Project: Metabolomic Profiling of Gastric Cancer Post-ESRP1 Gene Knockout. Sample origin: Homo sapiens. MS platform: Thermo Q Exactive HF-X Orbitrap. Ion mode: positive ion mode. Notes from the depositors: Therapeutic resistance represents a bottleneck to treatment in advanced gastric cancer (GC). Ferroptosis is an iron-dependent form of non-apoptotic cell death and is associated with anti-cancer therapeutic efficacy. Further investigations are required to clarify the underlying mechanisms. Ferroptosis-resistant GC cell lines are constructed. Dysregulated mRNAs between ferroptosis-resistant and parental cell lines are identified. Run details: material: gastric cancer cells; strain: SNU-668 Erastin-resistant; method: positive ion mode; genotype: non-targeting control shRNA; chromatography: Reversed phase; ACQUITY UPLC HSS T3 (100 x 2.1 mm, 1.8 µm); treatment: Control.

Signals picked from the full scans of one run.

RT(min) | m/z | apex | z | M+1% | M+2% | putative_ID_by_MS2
2.37 | 84.0812 | 1.3e8 | 1 | 0 | - |
2.38 | 82.5375 | 3.0e7 | - | - | - |
2.40 | 94.0454 | 1.7e7 | - | - | - |
2.41 | 232.1539 | 4.2e7 | 1 | 13 | 1 | C11H22NO4+
2.43 | 80.0499 | 2.1e7 | - | - | - |
2.44 | 220.1176 | 2.0e7 | 1 | 8 | - | pantothenic acid, C9H17NO5 [M+H]+
2.47 | 121.1224 | 1.8e7 | - | - | - |
2.49 | 247.1284 | 2.4e7 | 1 | 11 | 1 | aspartylleucine, C10H18N2O5 [M+H]+
2.50 | 137.0457 | 2.4e7 | - | - | - |
2.53 | 84.0812 | 1.6e8 | - | - | - |
2.53 | 121.1224 | 2.3e7 | - | - | - |
2.53 | 128.0193 | 1.8e7 | - | - | - |
2.55 | 94.0455 | 1.5e7 | 1 | 7 | 2 |
2.55 | 82.0656 | 1.5e7 | - | - | - |
2.59 | 121.1224 | 2.9e7 | - | - | - |
2.61 | 128.0193 | 1.9e7 | - | - | - |
2.64 | 94.0454 | 1.6e7 | - | - | - |
2.65 | 121.1224 | 2.7e7 | - | - | - |
2.65 | 82.0656 | 1.5e7 | - | - | - |
2.68 | 128.0192 | 2.0e7 | - | - | - |
2.68 | 94.0454 | 1.8e7 | - | - | - |
2.68 | 144.0806 | 1.6e7 | 1 | 13 | - |
2.69 | 188.0704 | 2.4e8 | 1 | 12 | 1 |
2.69 | 205.0969 | 2.0e8 | 1 | 12 | - | C11H13N2O2+
2.69 | 82.5375 | 3.3e7 | - | - | - |
2.69 | 146.0599 | 2.0e7 | 1 | 10 | - |
2.69 | 159.0915 | 1.3e7 | 1 | 9 | - |
2.70 | 156.0383 | 3.5e7 | - | - | - |
2.70 | 121.1223 | 2.9e7 | - | - | - |
2.72 | 298.0960 | 2.3e7 | 1 | 12 | - | 5'-methylthioadenosine, C11H15N5O3S [M+H]+
2.72 | 137.0150 | 1.5e7 | 1 | 11 | 44 |
2.74 | 200.0470 | 3.1e9 | 1 | 10 | 35 |
2.74 | 154.0416 | 1.4e9 | 1 | 9 | 32 | C8H9ClN+
2.74 | 118.0652 | 1.5e8 | 1 | 9 | - | C8H8N+
2.74 | 119.0730 | 7.4e7 | 1 | 9 | - |
2.74 | 91.0545 | 3.7e7 | 1 | 8 | - |
2.74 | 141.0099 | 2.9e7 | 1 | 9 | 29 | C7H6ClO+
2.74 | 117.0574 | 2.5e7 | 1 | 11 | - |
2.78 | 82.5375 | 3.2e7 | - | - | - |
2.78 | 82.0656 | 1.8e7 | - | - | - |
2.78 | 84.0812 | 2.0e8 | - | - | - |
2.79 | 118.0654 | 3.5e7 | - | - | - | C8H8N+
2.80 | 80.0499 | 2.7e7 | - | - | - |
2.82 | 121.1223 | 2.8e7 | - | - | - |
2.82 | 84.0812 | 1.9e8 | - | - | - |
2.83 | 227.1750 | 4.5e7 | 1 | 14 | - | C12H23N2O2+
2.83 | 110.0088 | 1.3e7 | - | - | - |
2.85 | 94.0454 | 2.1e7 | - | - | - |
2.85 | 128.0192 | 2.2e7 | - | - | - |
2.87 | 84.0812 | 2.0e8 | - | - | - |
2.87 | 121.1224 | 2.9e7 | - | - | - |
2.89 | 84.0812 | 2.1e8 | - | - | - |
2.89 | 94.0454 | 2.3e7 | - | - | - |
2.90 | 82.5375 | 4.3e7 | - | - | - |
2.92 | 128.0192 | 2.3e7 | - | - | - |
2.94 | 84.0812 | 2.1e8 | - | - | - |
2.94 | 121.1224 | 3.2e7 | - | - | - |
2.94 | 82.0656 | 1.8e7 | - | - | - |
2.96 | 94.0454 | 2.3e7 | - | - | - |
2.97 | 80.0499 | 2.9e7 | - | - | - |
2.97 | 128.0192 | 2.4e7 | - | - | - |
3.00 | 128.0192 | 2.4e7 | - | - | - |
3.00 | 84.0812 | 1.9e8 | 1 | 6 | - |
3.00 | 82.5375 | 4.1e7 | - | - | - |
3.00 | 115.0948 | 1.3e7 | - | - | - |
3.01 | 121.1223 | 3.0e7 | - | - | - |
3.03 | 114.0915 | 2.0e8 | - | - | - |
3.08 | 84.0812 | 2.1e8 | - | - | - |
3.08 | 82.5375 | 4.5e7 | - | - | - |
3.08 | 94.0454 | 2.8e7 | - | - | - |
3.08 | 110.0089 | 1.4e7 | - | - | - |
3.09 | 121.1224 | 2.8e7 | - | - | - |
3.10 | 128.0193 | 2.4e7 | - | - | - |
3.13 | 110.0088 | 1.4e7 | - | - | - |
3.14 | 82.0656 | 1.8e7 | - | - | - |
3.14 | 85.0846 | 1.3e7 | - | - | - |
3.14 | 151.0351 | 3.9e7 | - | - | - |
3.14 | 94.0454 | 2.9e7 | - | - | - |
3.14 | 137.0457 | 1.8e7 | - | - | - |
3.15 | 128.0192 | 2.4e7 | - | - | - |
3.21 | 82.0656 | 1.7e7 | - | - | - |
3.22 | 80.0499 | 2.8e7 | - | - | - |
3.23 | 82.5375 | 4.6e7 | - | - | - |
3.25 | 84.0812 | 2.1e8 | - | - | - |
3.25 | 121.1223 | 3.0e7 | - | - | - |
3.25 | 82.0656 | 1.8e7 | - | - | - |
3.26 | 151.0351 | 4.4e7 | - | - | - |
3.28 | 82.5375 | 4.7e7 | 1 | 1 | - |
3.28 | 80.0499 | 2.8e7 | - | - | - |
3.31 | 84.0812 | 1.9e8 | 1 | 0 | - |
3.32 | 110.0088 | 1.5e7 | - | - | - |
3.32 | 102.1280 | 1.3e7 | - | - | - |
3.33 | 275.1416 | 1.7e7 | 1 | 12 | 5 | C12H23N2O3S+
3.36 | 80.0499 | 2.8e7 | - | - | - |
3.43 | 151.0350 | 4.3e7 | - | - | - |
3.43 | 110.0088 | 1.5e7 | - | - | - |
3.44 | 82.5376 | 4.7e7 | - | - | - |
3.46 | 80.0499 | 3.0e7 | - | - | - |
3.46 | 82.0656 | 1.8e7 | - | - | - |
3.47 | 110.0089 | 1.6e7 | - | - | - |
